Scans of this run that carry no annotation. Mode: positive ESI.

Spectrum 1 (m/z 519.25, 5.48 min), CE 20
86.10|48;104.11|826;105.11|42;184.08|999;185.08|38;243.14|76;277.12|132;502.34|36;504.36|41

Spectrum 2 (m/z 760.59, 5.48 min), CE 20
89.06|259;101.06|69;103.08|161;117.10|54;129.10|54;131.11|46;133.09|231;147.11|123;177.12|88;184.08|797;185.08|80;191.13|73;758.58|999;760.59|517

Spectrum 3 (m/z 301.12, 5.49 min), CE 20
84.05|679;86.10|951;113.06|226;132.11|737;197.13|438;243.14|999;255.12|259;256.10|266

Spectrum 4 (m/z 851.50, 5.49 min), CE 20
85.07|179;87.08|251;89.06|999;101.06|179;103.08|435;131.11|221;133.09|756;147.11|447;177.12|308;191.13|308;457.27|357;496.35|285;591.36|207;851.50|353

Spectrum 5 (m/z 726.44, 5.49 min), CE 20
87.05|173;89.06|999;101.06|168;103.08|449;117.10|170;133.09|717;147.11|360;177.12|229;184.08|471;191.13|230;205.15|164;414.31|529;432.32|237;450.33|390

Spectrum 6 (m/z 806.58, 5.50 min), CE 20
87.05|237;87.08|194;89.06|990;101.06|249;101.10|204;103.08|566;133.09|717;147.11|433;177.12|308;184.08|999;191.13|208;205.15|185;496.35|310;806.58|750

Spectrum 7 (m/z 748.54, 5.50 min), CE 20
73.07|141;87.05|193;87.08|209;89.06|963;101.06|199;101.10|168;103.08|452;117.10|165;129.10|199;133.09|999;147.11|492;177.12|332;191.13|203;301.12|504

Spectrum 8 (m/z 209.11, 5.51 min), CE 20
87.05|859;103.04|999

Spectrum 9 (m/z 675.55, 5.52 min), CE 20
87.05|44;89.06|227;103.08|78;133.09|204;147.11|81;177.12|46;184.08|999;185.08|63;191.14|46;243.14|41;673.54|51;675.55|504

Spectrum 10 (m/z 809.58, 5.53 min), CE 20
87.08|191;89.06|873;103.08|310;117.10|164;133.09|590;145.13|165;147.11|424;177.12|213;184.08|999;191.13|195;496.35|664;806.58|466;807.57|293;809.60|286

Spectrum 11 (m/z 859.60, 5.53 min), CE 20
87.08|323;89.06|999;101.06|288;101.10|209;103.08|527;117.10|234;131.11|221;133.09|818;145.13|250;147.11|455;177.12|270;191.13|414;496.35|906;497.35|301

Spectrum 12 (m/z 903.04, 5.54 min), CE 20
87.08|114;89.06|398;103.08|235;133.09|322;145.13|98;147.11|154;177.12|85;205.15|87;235.16|74;496.35|999;497.35|246;900.64|74;903.25|70

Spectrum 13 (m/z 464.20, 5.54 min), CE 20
104.11|467;184.08|400;203.07|186;288.17|965;289.17|159;414.31|999;432.32|774;450.33|314;464.20|738

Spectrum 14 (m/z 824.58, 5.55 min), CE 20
89.06|999;101.06|209;103.08|468;133.09|752;147.11|336;177.12|268;184.08|313;191.13|286;522.36|233;524.38|616;525.39|221;804.56|198;822.57|244;824.58|278

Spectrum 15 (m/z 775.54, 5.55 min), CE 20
85.07|176;87.08|192;89.06|999;101.06|213;103.08|560;129.10|209;133.09|855;147.11|369;159.14|176;177.12|389;184.08|289;191.13|286;496.35|189;756.56|219

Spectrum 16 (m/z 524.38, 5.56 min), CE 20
104.11|432;184.08|999;185.08|53;522.36|191;524.38|630

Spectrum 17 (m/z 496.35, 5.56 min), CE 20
104.11|459;184.08|999;185.08|47;478.34|41;496.35|761

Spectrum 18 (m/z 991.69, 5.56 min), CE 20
104.11|8;184.08|14;496.35|115;497.35|33;498.35|6;524.38|8;525.38|7;599.45|12;989.66|44;991.68|999

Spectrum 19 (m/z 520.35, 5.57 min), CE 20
104.11|531;184.08|999;520.35|229

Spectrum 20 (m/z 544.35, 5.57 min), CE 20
86.10|39;104.11|615;105.11|30;184.08|821;185.08|48;526.34|38;542.33|48;544.35|999

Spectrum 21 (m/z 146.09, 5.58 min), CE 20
86.06|999

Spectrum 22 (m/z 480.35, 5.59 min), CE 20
86.10|83;104.11|999;105.11|56;125.00|31;184.08|383;480.35|614

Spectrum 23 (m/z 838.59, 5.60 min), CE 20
89.06|247;101.10|87;103.08|70;133.09|204;145.13|69;147.11|69;496.35|999;497.35|290;498.35|76

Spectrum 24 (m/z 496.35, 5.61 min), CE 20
104.11|574;184.08|999;185.08|56;478.34|54;496.35|651

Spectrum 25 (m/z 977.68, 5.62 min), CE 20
104.11|24;480.35|39;482.33|53;482.37|78;483.34|15;483.37|19;496.35|235;497.35|72;498.36|13;520.34|13;524.38|19;975.69|321;977.69|999

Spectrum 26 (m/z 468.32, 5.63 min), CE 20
86.10|42;104.11|554;105.11|32;184.08|719;185.08|54;285.25|22;450.31|46;468.32|999

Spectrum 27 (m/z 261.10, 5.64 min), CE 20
84.05|999;104.06|331;150.06|563;167.09|353

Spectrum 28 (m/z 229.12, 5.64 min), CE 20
72.08|900;84.05|999

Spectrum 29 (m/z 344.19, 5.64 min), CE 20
120.07|727;240.24|999

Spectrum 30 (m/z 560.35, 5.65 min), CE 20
104.11|693;105.11|36;184.08|682;524.32|45;540.31|48;542.33|999;543.34|341;544.35|716;545.35|162;546.36|40;558.33|40;560.34|456

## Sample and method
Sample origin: Homo sapiens
Acquired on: Bruker Impact II QqTOF
Sample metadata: method: HILIC; SeQuant ZIC-pHILIC Column; Bruker Impact II QqTOF; material: serum; clinical group: compensated NAFLD-related cirrhosis; chromatography: HILIC; SeQuant ZIC-pHILIC Column
Dataset: Cirrhosis-related metabolomics study
